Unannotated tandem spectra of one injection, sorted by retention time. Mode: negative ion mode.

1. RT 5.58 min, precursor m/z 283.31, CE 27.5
106.66 [20]
146.07 [12]
149.21 [19]
174.08 [34]
189.09 [10]
215.21 [29]
218.80 [17]
225.80 [17]
263.03 [14]
264.04 [12]
265.20 [586]
266.31 [148]
283.25 [999]

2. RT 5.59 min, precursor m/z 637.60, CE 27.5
199.22 [16]
255.52 [12]
279.17 [24]
281.28 [22]
282.29 [10]
283.30 [21]
302.98 [16]
313.20 [17]
317.53 [999]
318.54 [949]
319.55 [20]
331.36 [149]
332.46 [16]
339.12 [12]
375.27 [92]
376.39 [132]
377.40 [13]
398.26 [12]
417.36 [311]
418.39 [477]
419.37 [74]
429.03 [11]
430.24 [21]
505.35 [653]
506.36 [287]
579.87 [76]
580.55 [136]
581.49 [26]
598.54 [11]
604.72 [20]
606.66 [10]
618.78 [11]
619.64 [14]
637.50 [53]

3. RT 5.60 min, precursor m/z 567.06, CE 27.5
243.35 [184]
262.06 [153]
272.63 [86]
281.01 [126]
282.27 [140]
283.08 [297]
295.30 [322]
297.42 [104]
298.06 [124]
308.55 [139]
313.25 [999]
315.54 [87]
336.23 [115]
387.45 [68]
404.53 [93]
433.57 [198]
465.41 [70]
499.22 [257]
502.65 [84]
503.67 [394]
507.98 [90]
518.86 [83]
519.67 [117]
522.47 [182]
523.76 [84]
524.47 [244]
534.79 [160]
535.59 [434]
536.61 [117]
538.43 [74]
547.61 [256]
548.30 [274]
549.54 [718]
550.51 [286]
552.46 [164]
565.24 [300]

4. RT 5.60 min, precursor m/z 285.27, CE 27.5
135.20 [108]
240.32 [77]
266.28 [999]
267.17 [185]
268.26 [19]
285.30 [324]

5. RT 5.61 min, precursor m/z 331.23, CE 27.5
313.32 [999]
314.29 [139]
331.32 [30]

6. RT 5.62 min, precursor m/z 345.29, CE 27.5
313.24 [999]
314.22 [228]
327.28 [21]
331.28 [45]
332.20 [14]

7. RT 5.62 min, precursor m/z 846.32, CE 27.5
405.13 [40]
445.08 [49]
508.45 [20]
542.46 [25]
684.46 [43]
687.73 [33]
696.59 [117]
697.51 [437]
698.52 [134]
699.42 [263]
709.90 [37]
710.58 [20]
713.52 [87]
714.58 [73]
723.50 [206]
724.55 [245]
725.45 [999]
726.57 [322]
754.23 [23]
756.41 [34]
757.72 [30]
759.47 [20]
767.41 [33]
768.65 [74]
769.58 [200]
770.57 [60]
782.40 [168]
783.48 [180]
784.59 [643]
788.70 [29]
794.52 [200]
795.61 [61]
796.56 [22]
810.38 [23]
815.32 [20]
828.48 [21]

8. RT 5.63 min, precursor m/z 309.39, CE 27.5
97.00 [34]
127.20 [11]
135.05 [26]
137.31 [11]
147.30 [17]
153.01 [29]
164.28 [22]
173.92 [11]
187.25 [12]
191.32 [11]
195.08 [21]
197.42 [34]
200.14 [24]
209.20 [39]
211.31 [29]
226.43 [18]
237.10 [14]
238.99 [32]
247.45 [19]
251.11 [13]
253.33 [14]
264.23 [13]
265.27 [123]
267.46 [47]
276.16 [22]
278.29 [37]
281.53 [28]
283.36 [17]
290.02 [24]
291.32 [999]
292.18 [105]
294.20 [44]
294.96 [17]
309.34 [324]

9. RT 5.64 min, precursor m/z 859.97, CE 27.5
240.99 [54]
279.20 [44]
281.33 [132]
297.04 [48]
393.38 [73]
417.27 [276]
418.15 [83]
500.07 [84]
536.64 [51]
554.50 [83]
555.34 [129]
556.39 [102]
557.41 [44]
579.39 [322]
580.46 [99]
582.23 [50]
597.52 [40]
602.24 [41]
696.58 [68]
697.60 [460]
698.68 [140]
711.66 [385]
712.53 [87]
723.38 [286]
724.47 [89]
727.63 [124]
728.67 [58]
737.49 [658]
738.47 [316]
769.76 [66]
770.70 [43]
781.35 [103]
782.46 [385]
783.56 [68]
796.55 [999]
797.67 [289]

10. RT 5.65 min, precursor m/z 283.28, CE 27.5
82.99 [55]
96.88 [21]
108.90 [40]
120.77 [23]
135.01 [131]
143.08 [30]
149.01 [27]
155.01 [16]
157.22 [37]
159.12 [45]
174.18 [187]
187.26 [98]
189.12 [33]
199.26 [76]
211.33 [23]
212.16 [42]
214.07 [34]
215.22 [16]
221.05 [85]
223.20 [37]
227.07 [57]
229.14 [87]
238.31 [22]
239.21 [86]
240.26 [47]
251.60 [13]
253.27 [41]
254.36 [22]
255.25 [47]
263.09 [18]
264.22 [27]
265.28 [910]
266.25 [79]
267.89 [35]
281.12 [39]
283.19 [999]

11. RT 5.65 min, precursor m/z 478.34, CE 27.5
214.06 [16]
281.26 [999]
282.22 [29]

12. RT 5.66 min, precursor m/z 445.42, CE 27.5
191.02 [94]
192.04 [18]
295.20 [50]
313.23 [999]
314.24 [226]
331.27 [39]
415.43 [350]
416.37 [104]
427.31 [135]
428.33 [56]

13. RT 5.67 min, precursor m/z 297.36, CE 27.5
110.46 [41]
167.16 [53]
169.76 [82]
171.13 [130]
181.12 [31]
182.37 [32]
183.08 [256]
184.05 [75]
198.00 [107]
205.01 [32]
211.90 [90]
213.02 [31]
225.16 [34]
226.22 [80]
229.12 [31]
234.35 [30]
239.36 [45]
242.38 [43]
243.23 [36]
252.12 [91]
253.19 [312]
254.15 [88]
255.17 [43]
265.25 [72]
267.04 [31]
268.19 [35]
269.17 [171]
278.35 [198]
279.22 [999]
280.33 [414]
281.05 [261]
282.09 [235]
293.55 [57]
294.29 [215]
295.32 [76]
297.24 [725]

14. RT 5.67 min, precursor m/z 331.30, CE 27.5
313.33 [999]
314.28 [162]
331.24 [33]

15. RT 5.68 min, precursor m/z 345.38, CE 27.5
313.33 [999]
314.25 [216]
327.39 [15]
331.35 [50]
332.25 [16]

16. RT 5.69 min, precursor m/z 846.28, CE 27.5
241.26 [11]
345.08 [11]
377.31 [14]
405.42 [29]
445.36 [23]
567.53 [11]
696.80 [64]
697.52 [282]
698.85 [153]
699.53 [211]
709.67 [29]
710.74 [10]
713.70 [31]
714.73 [10]
723.47 [127]
725.45 [999]
726.46 [180]
755.53 [15]
756.63 [13]
767.72 [16]
768.79 [72]
769.59 [188]
770.69 [24]
771.61 [18]
782.47 [111]
783.55 [105]
784.46 [514]
788.09 [23]
794.46 [157]
795.53 [81]
796.44 [17]

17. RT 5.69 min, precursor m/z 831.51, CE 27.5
240.99 [104]
255.25 [299]
256.25 [39]
277.22 [120]
278.36 [11]
297.05 [105]
315.05 [15]
389.40 [18]
391.22 [357]
392.23 [60]
409.14 [20]
413.26 [70]
414.19 [16]
551.47 [29]
553.28 [664]
554.33 [110]
571.38 [160]
572.38 [30]
575.29 [152]
576.29 [30]
593.27 [11]
594.38 [11]
683.50 [30]
699.58 [999]
700.63 [82]
709.46 [49]
710.57 [29]
741.68 [843]
742.74 [42]
767.84 [11]
768.56 [49]
769.76 [21]
770.56 [109]
771.61 [46]
812.48 [14]
815.68 [22]

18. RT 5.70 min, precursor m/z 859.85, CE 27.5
241.07 [106]
279.22 [226]
280.26 [55]
281.21 [799]
282.26 [128]
297.09 [161]
311.27 [30]
415.26 [123]
417.19 [744]
418.19 [140]
435.29 [29]
536.50 [50]
554.43 [22]
577.37 [343]
578.58 [179]
579.28 [999]
580.30 [313]
595.19 [27]
597.29 [269]
598.28 [64]
680.50 [92]
696.57 [38]
697.63 [153]
698.58 [72]
711.44 [118]
712.45 [29]
723.57 [54]
727.80 [51]
728.67 [31]
737.43 [242]
738.43 [89]
769.67 [42]
781.45 [23]
782.57 [76]
796.54 [347]
797.52 [140]

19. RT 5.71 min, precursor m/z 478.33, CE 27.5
195.97 [18]
214.17 [12]
281.24 [999]
282.29 [34]

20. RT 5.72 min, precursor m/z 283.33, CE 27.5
82.93 [62]
106.98 [41]
109.12 [37]
135.05 [118]
147.20 [22]
154.88 [24]
157.19 [32]
159.15 [70]
163.08 [66]
168.92 [32]
171.98 [29]
173.99 [428]
175.15 [26]
179.13 [29]
185.25 [30]
187.08 [221]
188.13 [46]
189.13 [62]
191.30 [23]
199.12 [315]
200.00 [56]
203.06 [24]
211.23 [32]
212.06 [43]
213.19 [44]
226.29 [63]
238.92 [79]
253.40 [30]
255.32 [31]
263.30 [66]
264.17 [30]
265.22 [999]
266.17 [165]
267.27 [25]
281.34 [23]
283.20 [201]

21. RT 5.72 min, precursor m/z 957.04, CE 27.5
281.36 [140]
478.22 [999]
835.63 [22]
836.61 [10]
879.65 [15]
894.83 [10]

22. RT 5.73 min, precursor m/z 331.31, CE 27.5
313.30 [999]
314.26 [156]
331.25 [30]

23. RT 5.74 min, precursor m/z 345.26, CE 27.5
313.29 [999]
314.29 [135]
327.22 [11]
331.24 [32]

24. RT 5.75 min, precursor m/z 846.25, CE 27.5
378.21 [13]
445.43 [27]
540.10 [16]
696.58 [39]
697.57 [217]
698.82 [126]
699.62 [235]
713.68 [42]
714.57 [22]
723.49 [65]
725.53 [999]
726.57 [258]
755.84 [18]
767.53 [16]
768.86 [55]
769.61 [132]
770.58 [21]
782.34 [46]
783.79 [58]
784.60 [538]
794.53 [191]
795.54 [90]
796.56 [12]
801.48 [20]

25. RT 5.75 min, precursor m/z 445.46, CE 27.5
191.01 [95]
191.98 [13]
295.23 [40]
313.24 [999]
314.23 [209]
331.26 [34]
332.30 [10]
415.39 [318]
416.35 [96]
427.38 [124]
428.35 [49]

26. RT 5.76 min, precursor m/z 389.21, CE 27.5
147.13 [11]
191.14 [12]
243.27 [12]
271.27 [28]
297.20 [999]
315.17 [792]

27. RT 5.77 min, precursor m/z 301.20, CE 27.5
163.15 [10]
203.18 [59]
227.11 [15]
257.24 [999]
283.13 [50]

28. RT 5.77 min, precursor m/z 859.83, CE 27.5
241.07 [121]
279.32 [256]
280.31 [56]
281.26 [800]
282.34 [117]
283.34 [18]
297.18 [96]
311.30 [22]
315.16 [19]
415.28 [169]
416.35 [104]
417.18 [635]
418.21 [92]
435.32 [29]
536.49 [20]
577.31 [309]
578.32 [170]
579.29 [999]
580.32 [239]
595.27 [20]
596.29 [25]
597.35 [240]
598.48 [44]
680.54 [51]
696.63 [20]
697.76 [61]
698.66 [83]
711.51 [60]
723.51 [24]
727.67 [24]
737.52 [85]
738.63 [74]
769.72 [33]
782.61 [21]
796.70 [106]
797.50 [50]

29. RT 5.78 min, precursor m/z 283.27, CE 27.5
82.98 [103]
108.97 [57]
123.04 [42]
135.11 [149]
136.95 [19]
146.02 [45]
155.04 [71]
159.03 [95]
160.86 [80]
162.23 [19]
163.09 [50]
169.11 [21]
172.17 [27]
173.01 [58]
174.03 [646]
175.20 [21]
177.00 [28]
179.30 [19]
185.07 [61]
187.11 [234]
188.13 [32]
189.09 [128]
199.14 [352]
200.17 [45]
201.01 [22]
203.03 [27]
211.15 [32]
214.20 [46]
215.09 [44]
227.19 [58]
255.15 [82]
256.27 [24]
263.17 [92]
265.17 [999]
266.14 [174]
283.27 [44]

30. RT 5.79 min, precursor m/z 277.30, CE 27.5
179.13 [34]
191.19 [10]
205.13 [31]
219.04 [18]
233.12 [999]
234.15 [43]
247.31 [22]
249.20 [16]
257.30 [43]
259.16 [310]
260.32 [30]
261.22 [16]
275.16 [47]

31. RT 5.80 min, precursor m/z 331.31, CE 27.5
313.34 [999]
314.26 [153]
331.21 [33]

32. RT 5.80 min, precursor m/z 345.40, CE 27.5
313.27 [999]
314.27 [222]
327.30 [14]
331.28 [43]
332.31 [12]

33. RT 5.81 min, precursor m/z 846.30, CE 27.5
445.19 [34]
653.38 [10]
696.46 [42]
697.60 [221]
698.84 [103]
699.46 [210]
713.63 [86]
714.72 [28]
723.60 [48]
725.46 [999]
726.46 [240]
754.61 [10]
756.97 [11]
768.69 [18]
769.43 [184]
770.50 [69]
780.80 [19]
782.62 [68]
783.57 [40]
784.50 [477]
785.16 [12]
794.48 [494]
795.44 [217]
796.49 [29]
828.20 [20]

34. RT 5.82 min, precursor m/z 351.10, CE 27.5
233.21 [890]
259.28 [198]
277.08 [999]
291.17 [11]
307.31 [21]
318.11 [12]
321.40 [15]
322.50 [14]
323.37 [19]
330.63 [17]
335.18 [546]
336.15 [429]
337.31 [93]
349.44 [11]
351.40 [73]

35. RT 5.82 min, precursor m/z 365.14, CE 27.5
273.14 [999]
291.15 [350]
331.24 [18]

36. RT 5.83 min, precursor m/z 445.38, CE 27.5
190.99 [103]
191.96 [13]
295.33 [40]
313.25 [999]
314.24 [213]
331.35 [31]
415.38 [320]
416.35 [112]
427.35 [119]
428.37 [48]

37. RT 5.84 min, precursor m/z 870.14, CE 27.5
269.31 [33]
285.43 [13]
303.28 [18]
346.45 [14]
403.37 [23]
405.49 [27]
487.36 [22]
508.49 [24]
565.95 [32]
567.37 [40]
577.11 [14]
585.32 [26]
586.36 [14]
708.31 [26]
721.39 [50]
722.46 [46]
723.47 [284]
747.61 [45]
748.90 [65]
749.55 [297]
750.48 [53]
792.21 [12]
793.41 [93]
794.72 [19]
795.61 [12]
796.82 [18]
806.15 [74]
806.79 [58]
808.42 [999]
809.21 [15]
818.49 [57]
819.60 [49]
820.52 [26]
851.77 [12]
852.67 [14]
855.10 [19]

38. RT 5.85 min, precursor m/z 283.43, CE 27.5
83.12 [101]
108.94 [55]
134.91 [145]
155.11 [28]
159.18 [108]
161.04 [34]
163.22 [38]
173.40 [120]
174.14 [354]
175.08 [63]
179.25 [29]
181.69 [54]
187.05 [284]
189.18 [31]
197.07 [43]
198.43 [41]
199.24 [228]
200.19 [34]
203.25 [23]
211.19 [32]
214.24 [88]
215.08 [25]
226.97 [25]
237.20 [47]
242.13 [37]
250.69 [55]
251.60 [21]
253.34 [29]
255.24 [32]
263.32 [33]
264.15 [34]
265.19 [999]
266.31 [91]
268.05 [51]
269.32 [28]
283.38 [564]

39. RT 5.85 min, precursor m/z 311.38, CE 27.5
170.01 [16]
182.98 [333]
184.04 [143]
187.95 [27]
197.08 [47]
198.12 [12]
200.09 [10]
216.11 [14]
239.25 [17]
240.21 [49]
242.94 [23]
247.35 [17]
253.41 [18]
254.25 [10]
263.30 [10]
267.42 [156]
293.36 [999]
294.34 [116]
295.57 [57]
296.19 [24]
311.32 [269]

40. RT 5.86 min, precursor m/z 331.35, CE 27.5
313.29 [999]
314.28 [247]
331.25 [41]

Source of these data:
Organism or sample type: Rattus norvegicus
Instrument: Thermo Q Exactive Orbitrap
Sample: material: brain tissue; method: negative mode, reversed phase C18-PFP; chromatography: Reversed phase; ACE Excel 2 C18-PFP (100 x 2.1mm, 2um)
Study: Cocaine administration and withdrawal
Accession: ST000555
